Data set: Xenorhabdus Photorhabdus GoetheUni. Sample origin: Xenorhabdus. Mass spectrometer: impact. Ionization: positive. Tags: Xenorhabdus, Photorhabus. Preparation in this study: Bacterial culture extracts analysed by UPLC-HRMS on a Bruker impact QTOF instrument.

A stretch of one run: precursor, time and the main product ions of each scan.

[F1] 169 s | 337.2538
tall (over 40%): 337.254. short (up to 10%): 331.909; 317.905; 325.903; 270.191; 242.199; 332.244; 157.110; 307.885; 112.086; 183.149; 115.084; 279.157; 305.725; 227.173; 199.179; 298.888; 284.716; 315.083; 271.195; 296.053; 225.170; 324.253; 113.088; 228.176; 322.270; 326.235; 318.240.

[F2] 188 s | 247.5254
tall (over 40%): 199.180; 245.129; 245.207; 112.085; 228.179; 130.064; 120.079. medium (10 to 40%): 139.097; 115.085; 236.149; 154.074; 195.115; 113.069; 157.107; 98.058; 140.080; 201.159; 237.134; 186.160.

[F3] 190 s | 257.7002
tall (over 40%): 183.091. medium (10 to 40%): 156.079. short (up to 10%): 129.069; 184.095; 201.102.

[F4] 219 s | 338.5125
tall (over 40%): 244.165; 110.070; 226.128; 147.112. medium (10 to 40%): 129.100; 130.086; 274.153; 226.155; 240.124; 298.155; 266.161; 217.133; 170.082; 104.052; 245.150; 245.167. short (up to 10%): 332.840; 116.069; 244.127; 143.117; 184.108; 120.079; 248.153; 313.187; 250.131; 171.113; 245.127; 188.092.

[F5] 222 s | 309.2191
tall (over 40%): 309.219. short (up to 10%): 228.137; 183.151; 175.121; 130.063; 229.139; 225.168; 112.085; 157.110; 129.100; 136.074; 187.131; 270.191; 110.070; 303.877; 269.204; 228.185; 147.074; 235.155; 279.118; 177.162; 256.174; 128.068; 169.130.

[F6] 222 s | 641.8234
tall (over 40%): 314.171. medium (10 to 40%): 641.820; 217.119; 269.108; 397.159; 235.118; 195.119; 533.758. short (up to 10%): 380.166; 363.179; 218.122; 485.242; 316.142; 241.114; 381.175; 486.247; 315.177; 393.013; 314.222; 197.125; 252.146; 339.204; 478.230; 126.053; 302.153; 366.671; 242.115; 118.087.

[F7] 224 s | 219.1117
tall (over 40%): 120.079; 173.107; 132.080; 201.101; 120.043; 219.114; 130.065; 173.071; 122.059. medium (10 to 40%): 103.052; 115.052; 165.055; 106.063; 121.026; 132.043; 121.083; 159.090; 98.058; 113.033; 183.092; 117.056; 144.081; 172.099; 145.074; 170.060; 121.038; 133.048; 158.094.

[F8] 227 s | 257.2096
tall (over 40%): 183.091. medium (10 to 40%): 114.090; 129.068; 156.080; 128.061; 142.085. short (up to 10%): 154.063; 130.065; 155.071; 117.056; 103.052; 201.104; 115.093; 184.094; 168.070; 188.176; 115.052.

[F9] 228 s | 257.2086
tall (over 40%): 183.091. medium (10 to 40%): 114.090; 156.079; 129.068; 128.061. short (up to 10%): 142.086; 120.079; 117.056; 155.071; 110.070; 115.053; 130.064; 213.161; 154.062; 112.084; 168.069; 103.054.

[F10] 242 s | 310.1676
tall (over 40%): 244.165; 104.051. medium (10 to 40%): 217.133; 147.111; 251.121; 129.100; 120.079; 279.116; 226.155; 245.169; 308.104; 130.049; 245.127; 130.085. short (up to 10%): 245.148; 244.130; 199.116; 206.099; 300.170; 106.048; 286.164; 147.075; 115.085; 212.139; 116.070; 201.105; 252.126; 148.115.

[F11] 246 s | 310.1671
tall (over 40%): 244.165; 104.051. medium (10 to 40%): 147.111; 217.133; 120.079; 129.101; 245.128; 245.168; 226.155. short (up to 10%): 251.120; 130.085; 245.146; 279.115; 130.048; 286.166; 300.171; 199.115; 101.105; 147.076; 218.136; 106.047; 116.069.

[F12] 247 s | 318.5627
tall (over 40%): 285.807; 190.874; 129.101; 142.084; 211.145; 183.149; 270.189; 226.155; 286.167; 157.080. medium (10 to 40%): 132.101; 205.098; 284.126; 312.885; 114.099; 302.151; 277.291; 286.306; 315.136; 127.083; 214.239; 244.166; 258.188; 309.171; 311.183; 189.133; 258.240; 203.123.
